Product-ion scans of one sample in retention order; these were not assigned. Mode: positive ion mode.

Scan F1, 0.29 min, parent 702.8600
362.9284:163
226.9513:999
169.9855:44
158.9641:519
90.9767:463

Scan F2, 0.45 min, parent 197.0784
197.0780:999
174.9856:204
168.1018:96
121.8905:58
109.9192:54
101.0598:63
86.0959:60

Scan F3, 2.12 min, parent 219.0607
219.0606:999
149.0187:128
133.0234:180
109.0258:24
62.9822:89

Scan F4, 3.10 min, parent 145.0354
122.0192:999
121.9661:119
97.0076:107
84.9596:42

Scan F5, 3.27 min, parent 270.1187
270.1185:999
200.0406:603
199.0316:37
184.0092:108
173.0940:29
86.9929:79

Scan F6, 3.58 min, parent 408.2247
408.2229:359
394.1176:47
183.0962:52
182.0923:999
143.8815:43
136.0869:240

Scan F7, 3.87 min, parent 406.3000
406.2955:999
389.2901:54
388.2844:420
370.0847:52
156.9786:38
133.1008:43
105.0376:39

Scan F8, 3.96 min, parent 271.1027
271.1024:999
229.1460:21
167.0340:28
159.0652:34
158.0637:62
157.0600:20
147.8377:16
131.0494:27
87.9770:378
64.9778:18

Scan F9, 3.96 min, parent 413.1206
413.1202:999
360.9871:17
342.9757:122
324.9655:24
305.8878:13
289.0669:18
230.1682:14
204.8693:14
164.9202:20
64.9778:46

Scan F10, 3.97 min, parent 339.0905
311.0948:96
293.0841:97
272.1065:40
271.1027:544
90.9767:999
87.9770:108

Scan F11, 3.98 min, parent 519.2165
312.0991:67
311.0949:999
294.0869:62
293.0844:939
272.1063:46
271.1025:709
152.9649:172
87.9770:714
62.9820:99

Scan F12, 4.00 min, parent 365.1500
342.1331:319
324.1230:168
319.1168:999
301.1064:308
249.0400:49
231.0294:84
188.1515:50
64.9778:197

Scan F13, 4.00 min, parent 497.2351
445.1660:99
389.9055:66
375.0909:655
355.0826:86
276.7303:71
272.1070:88
271.1027:999
126.0221:119
64.9779:54
62.9238:54

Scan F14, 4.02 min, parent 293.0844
293.0840:199
152.9651:150
87.9771:999
62.9823:61

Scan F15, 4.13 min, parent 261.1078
261.1072:999
243.1368:60
215.1431:53
201.1270:252
147.0805:51
138.0972:56
85.0592:42

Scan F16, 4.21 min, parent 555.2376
329.1063:137
311.0950:812
289.1131:173
286.0999:373
187.0178:295
127.9694:315
105.0036:999
102.9742:90
87.9771:79
62.9821:276

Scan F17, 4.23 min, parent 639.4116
439.2584:239
414.2660:102
396.2539:70
389.2686:231
372.2639:99
371.2582:999
353.2464:114
275.1281:280
250.1328:200
232.1220:487

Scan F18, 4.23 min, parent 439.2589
389.2683:256
372.2610:127
371.2583:999
353.2462:134
293.1377:82
275.1276:359
257.1182:71
250.1326:332
232.1221:885
214.1115:104

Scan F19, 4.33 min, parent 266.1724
266.1724:999
250.1031:111
118.9779:41
105.0335:112
52.0648:35

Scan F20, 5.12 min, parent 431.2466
431.2433:999
414.2401:19
413.2349:326
395.2331:27
339.0212:24
145.9207:18

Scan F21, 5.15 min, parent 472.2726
458.2825:54
449.2555:878
437.8489:60
431.2467:821
413.2368:133
268.8375:58
267.9756:57
80.9480:999
56.9960:41

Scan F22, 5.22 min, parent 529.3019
405.2194:150
404.2179:999
334.1411:159
316.1291:46
303.1698:73
210.0093:42
180.1021:706

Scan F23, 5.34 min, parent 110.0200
96.0095:104
87.0042:999
77.9989:85
72.9372:61
67.0546:94

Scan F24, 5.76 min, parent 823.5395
450.2637:94
449.2579:999
431.2456:741
413.2353:412
297.8590:68
229.0687:90
89.9264:68
60.0144:50

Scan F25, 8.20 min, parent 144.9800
121.9661:999
103.9555:129
62.9294:189

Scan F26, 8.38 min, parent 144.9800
121.9661:999
103.9555:130
62.9294:205

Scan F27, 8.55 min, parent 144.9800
121.9661:999
103.9555:131
62.9294:202

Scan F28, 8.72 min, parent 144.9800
121.9661:999
103.9555:128
62.9294:186

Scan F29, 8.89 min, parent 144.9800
121.9660:999
103.9555:135
62.9294:192

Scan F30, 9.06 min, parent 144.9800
121.9662:999
103.9556:135
62.9295:199

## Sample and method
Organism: Rattus norvegicus
Instrument: Q Exactive
Setting: site NY
Method: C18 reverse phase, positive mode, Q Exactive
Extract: 50% MeOH
Material: cecum
Title: CMI - SEED - Cecum Metabolomics
Repository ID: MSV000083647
